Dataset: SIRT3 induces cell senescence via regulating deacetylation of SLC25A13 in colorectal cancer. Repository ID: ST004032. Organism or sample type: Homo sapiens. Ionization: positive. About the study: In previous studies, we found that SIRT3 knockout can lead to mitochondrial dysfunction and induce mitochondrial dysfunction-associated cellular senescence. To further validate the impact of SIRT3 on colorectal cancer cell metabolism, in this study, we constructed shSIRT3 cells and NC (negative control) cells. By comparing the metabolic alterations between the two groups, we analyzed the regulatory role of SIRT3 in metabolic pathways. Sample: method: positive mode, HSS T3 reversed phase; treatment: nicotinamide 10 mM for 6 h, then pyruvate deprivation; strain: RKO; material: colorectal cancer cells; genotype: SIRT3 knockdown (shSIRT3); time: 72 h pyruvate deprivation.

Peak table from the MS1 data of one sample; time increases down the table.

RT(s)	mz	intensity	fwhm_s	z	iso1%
792	714.5015	5.5e5	7	-	-
792	525.3718	4.4e5	21	-	-
792	712.5196	4.1e5	6	-	-
793	338.3185	5.9e6	10	1	24
793	781.5505	5.8e6	8	-	-
793	784.5692	5.5e6	7	-	-
793	753.5189	5.1e6	6	-	-
793	725.5532	1.7e6	7	1	39
793	142.0968	1.6e6	17	-	-
793	724.4839	1.6e6	5	1	34
793	86.9508	1.4e6	7	-	-
793	338.3064	1.3e6	10	-	-
793	767.5710	1.2e6	7	-	-
793	776.5160	1.1e6	8	1	56
793	723.5359	8.1e5	6	-	-
793	312.2512	7.6e5	4	-	-
793	83.8362	7.4e5	7	-	-
793	816.5819	7.1e5	5	1	51
793	89.8414	6.7e5	6	-	-
793	811.5912	6.7e5	6	-	-
793	87.0623	6.1e5	6	-	-
793	465.1455	5.8e5	13	-	-
793	530.3193	5.0e5	5	-	-
793	568.3339	4.8e5	7	-	-
793	774.4996	4.7e5	5	-	-
793	89.8398	4.3e5	7	-	-
793	265.2510	4.0e5	5	-	-
793	86.7268	4.0e5	6	-	-
794	675.6722	2.4e6	7	1	55
794	804.5467	2.0e6	8	-	-
794	685.4312	1.9e6	12	1	42
794	830.5616	1.7e6	7	-	-
794	802.5302	1.3e6	8	-	-
794	338.1334	9.3e5	6	-	-
794	283.2613	8.8e5	4	-	-
794	657.1746	8.1e5	16	-	-
794	698.4692	7.7e5	7	1	54
794	856.5761	6.7e5	5	1	26
794	738.5362	6.3e5	10	-	-
794	455.3106	5.6e5	4	-	-
794	714.5359	5.0e5	7	-	-
794	198.1843	4.7e5	10	-	-
794	140.0675	4.5e5	5	-	-
794	768.0396	3.8e5	8	-	-
795	421.1080	1.8e6	15	-	-
795	303.3027	1.6e6	9	-	-
795	255.2304	1.5e6	5	-	-
795	84.5841	1.5e6	10	-	-
795	338.1390	1.2e6	12	-	-
795	379.3659	9.1e5	8	-	-
795	338.5465	7.4e5	11	-	-
795	829.5495	6.6e5	7	-	-
795	226.2154	6.5e5	8	-	-
795	237.2200	5.8e5	6	-	-
795	783.0634	5.3e5	11	-	-
795	790.5668	5.2e5	8	-	-
795	84.8350	5.0e5	8	-	-
795	406.3270	4.9e5	5	-	-
795	305.1557	4.0e5	5	-	-
796	284.2932	4.0e6	20	1	20
796	331.2615	3.5e6	4	1	25
796	96.8417	1.8e6	6	-	-
796	338.5407	1.4e6	6	-	-
796	319.2976	1.1e6	6	-	-
796	268.2619	7.9e5	10	-	-
796	240.2308	7.6e5	11	-	-
796	707.4872	6.4e5	9	-	-
796	754.5620	5.3e5	7	-	-
796	390.3114	5.1e5	5	-	-
796	212.1998	5.0e5	9	-	-
796	449.3572	4.7e5	5	-	-
796	184.1687	4.2e5	9	-	-
797	105.0422	5.3e6	15	-	-
797	338.3123	2.5e6	10	-	-
797	261.1295	6.3e5	22	-	-
797	497.2844	6.3e5	5	-	-
797	381.2982	5.1e5	5	-	-
797	296.2934	5.0e5	11	-	-
797	83.0857	4.3e5	9	-	-
797	850.5482	4.1e5	10	-	-
797	242.2464	2.6e6	5	1	14
797	619.4352	1.6e6	10	1	39
797	90.9768	1.5e6	9	-	-
797	96.8406	1.4e6	7	-	-
797	663.4629	9.1e5	5	-	-
797	769.0466	6.3e5	5	-	-
797	476.3553	5.7e5	4	-	-
797	283.2731	5.5e5	4	-	-
797	765.5198	3.8e5	12	-	-
798	575.4096	2.8e6	9	1	30
798	254.2463	1.1e6	10	-	-
798	771.5681	4.3e5	11	-	-
798	755.0321	3.9e5	4	-	-
798	151.1223	3.9e5	10	-	-
799	531.3839	3.3e6	10	1	30
799	331.2822	2.0e6	4	-	-
799	313.2720	1.3e6	4	-	-
799	795.5674	5.9e5	17	2	61
799	790.5306	5.7e5	13	-	-
799	746.5047	4.0e5	8	-	-
799	466.4077	3.8e5	6	-	-
799	634.3842	3.7e5	4	-	-
800	443.3318	5.2e6	10	1	27
800	104.1069	4.5e6	10	1	8
800	399.3058	4.1e6	10	1	21
800	487.3579	4.1e6	9	1	33
800	355.2797	2.4e6	10	1	24
800	270.2775	2.2e6	5	-	-
800	503.3318	6.0e5	8	-	-
800	311.2540	4.1e5	6	-	-
800	422.3818	4.0e5	4	-	-
801	374.3007	1.4e6	19	1	31
801	537.3074	1.1e6	6	-	-
801	411.3420	1.1e6	5	-	-
801	796.5754	7.5e5	8	-	-
801	515.3258	4.6e5	5	-	-
801	178.1218	4.3e5	10	-	-
801	485.3575	4.1e5	4	-	-
802	728.5163	4.9e6	6	1	41
802	778.5313	4.2e6	6	1	49
802	518.3190	3.4e6	4	-	-
802	806.5633	2.9e6	10	1	51
802	766.5678	2.8e6	6	-	-
802	281.2458	2.4e6	4	-	-
802	546.3505	2.1e6	5	1	43
802	194.1166	1.8e6	15	1	15
802	86.9508	1.6e6	5	-	-
802	352.3188	1.6e6	6	1	23
802	802.5306	1.5e6	5	1	52
802	824.5514	1.4e6	4	1	53
802	770.5043	1.4e6	6	1	51
802	750.4993	1.3e6	4	-	-
802	338.2673	1.2e6	5	-	-
802	828.5460	1.2e6	5	-	-
802	724.4848	1.2e6	6	1	42
802	298.3087	1.2e6	6	1	20
802	263.2355	1.1e6	5	-	-
802	776.5164	1.1e6	5	1	51
802	805.5508	1.0e6	6	-	-
802	700.4852	9.4e5	5	1	42
802	835.5978	9.2e5	5	-	-
802	86.9493	9.2e5	5	-	-
802	831.5653	8.9e5	6	-	-
802	698.4693	8.8e5	5	1	35
802	83.8362	8.2e5	6	-	-
802	89.8414	7.0e5	5	-	-
802	658.5058	6.8e5	8	1	42
802	772.5192	6.8e5	7	-	-
802	225.1302	6.5e5	8	-	-
802	87.0623	6.5e5	5	-	-
802	738.5363	6.5e5	5	1	65
802	790.5670	6.5e5	5	1	44
802	814.5661	6.3e5	4	-	-
802	360.2546	6.2e5	6	-	-
802	352.2464	6.2e5	5	-	-
802	742.5646	5.8e5	6	-	-
802	833.5830	5.5e5	7	-	-
802	83.8348	5.2e5	4	-	-
802	856.5767	5.1e5	6	-	-
802	854.5623	4.8e5	6	-	-
802	459.3055	4.8e5	5	-	-
802	89.8398	4.5e5	5	-	-
802	87.0607	4.4e5	4	-	-
802	692.5547	4.2e5	12	-	-
802	714.5364	4.1e5	5	-	-
802	742.4731	4.1e5	5	-	-
802	86.7268	4.1e5	3	-	-
802	797.5231	3.9e5	3	-	-
802	818.5981	3.9e5	6	-	-
803	358.2752	2.1e6	8	-	-
803	614.4801	1.7e6	7	1	45
803	96.8410	1.2e6	4	-	-
803	768.5834	1.2e6	8	-	-
803	678.5024	9.2e5	12	-	-
803	591.3834	4.1e5	7	-	-
804	570.4543	2.7e6	6	1	29
804	416.1528	6.3e5	6	-	-
805	526.4286	3.9e6	7	1	28
805	660.3998	9.3e5	5	1	41
805	257.2594	3.8e5	4	-	-
806	228.2310	5.8e6	4	1	13
806	357.2979	5.7e6	6	1	25
806	438.3764	4.8e6	5	1	25
806	482.4026	4.1e6	6	1	27
806	394.3505	3.2e6	7	1	29
806	350.3244	1.5e6	5	-	-
806	663.4512	1.3e6	10	1	44
806	680.4762	7.7e5	7	-	-
806	377.3239	6.9e5	7	-	-
806	174.1269	5.7e5	4	-	-
806	391.2816	4.0e5	6	-	-
807	330.2442	3.3e6	4	-	-
807	354.3345	2.5e6	4	-	-
807	356.3502	1.0e6	4	-	-
807	137.1067	9.9e5	53	-	-
807	376.3163	8.7e5	4	-	-
807	751.5412	5.9e5	18	-	-
807	224.1269	6.1e6	10	-	-
808	701.5551	5.1e6	3	1	38
808	508.3373	3.5e6	3	-	-
